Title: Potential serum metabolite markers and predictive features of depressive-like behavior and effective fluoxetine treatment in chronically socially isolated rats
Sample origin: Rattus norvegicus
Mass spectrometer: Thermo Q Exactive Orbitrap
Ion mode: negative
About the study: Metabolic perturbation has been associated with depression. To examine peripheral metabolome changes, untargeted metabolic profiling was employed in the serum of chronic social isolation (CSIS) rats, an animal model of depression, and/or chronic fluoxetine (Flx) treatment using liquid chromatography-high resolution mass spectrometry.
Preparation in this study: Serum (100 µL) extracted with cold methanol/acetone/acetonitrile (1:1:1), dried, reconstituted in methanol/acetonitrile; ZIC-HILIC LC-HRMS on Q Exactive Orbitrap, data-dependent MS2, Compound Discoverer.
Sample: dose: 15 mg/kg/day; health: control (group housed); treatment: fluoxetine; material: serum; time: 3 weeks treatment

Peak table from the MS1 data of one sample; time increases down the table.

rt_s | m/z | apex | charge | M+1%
1065 | 159.870 | 3.2e4 | - | -
1065 | 217.030 | 1.4e4 | - | -
1065 | 217.120 | 1.3e4 | - | -
1069 | 75.009 | 3.3e5 | - | -
1069 | 175.006 | 1.1e4 | - | -
1072 | 114.991 | 1.9e4 | - | -
1072 | 293.049 | 1.1e4 | - | -
1072 | 94.982 | 9.6e3 | - | -
1072 | 235.954 | 7.8e3 | - | -
1075 | 130.060 | 2.8e4 | - | -
1075 | 148.981 | 1.8e4 | - | -
1075 | 324.924 | 1.7e4 | - | -
1079 | 293.135 | 8.3e4 | - | -
1079 | 197.964 | 2.6e4 | - | -
1079 | 326.903 | 1.1e4 | - | -
1079 | 121.914 | 1.0e4 | - | -
1079 | 340.960 | 9.9e3 | - | -
1079 | 308.996 | 9.1e3 | - | -
1082 | 144.068 | 3.3e4 | - | -
1082 | 306.999 | 1.3e4 | - | -
1082 | 306.919 | 1.1e4 | - | -
1085 | 75.009 | 3.6e5 | - | -
1085 | 89.003 | 7.0e4 | - | -
1085 | 213.911 | 2.6e4 | - | -
1085 | 443.126 | 1.7e4 | - | -
1085 | 342.957 | 1.3e4 | - | -
1085 | 370.147 | 1.0e4 | - | -
1089 | 375.138 | 7.2e4 | - | -
1089 | 187.110 | 7.1e4 | - | -
1089 | 230.126 | 5.8e4 | - | -
1089 | 315.165 | 4.6e4 | - | -
1089 | 115.022 | 1.8e4 | - | -
1089 | 365.109 | 1.5e4 | - | -
1089 | 407.076 | 1.3e4 | - | -
1092 | 75.009 | 3.2e5 | - | -
1092 | 224.078 | 1.2e4 | - | -
1095 | 118.905 | 2.3e5 | - | -
1095 | 86.000 | 1.3e5 | - | -
1095 | 73.971 | 9.5e4 | - | -
1095 | 89.016 | 4.6e4 | - | -
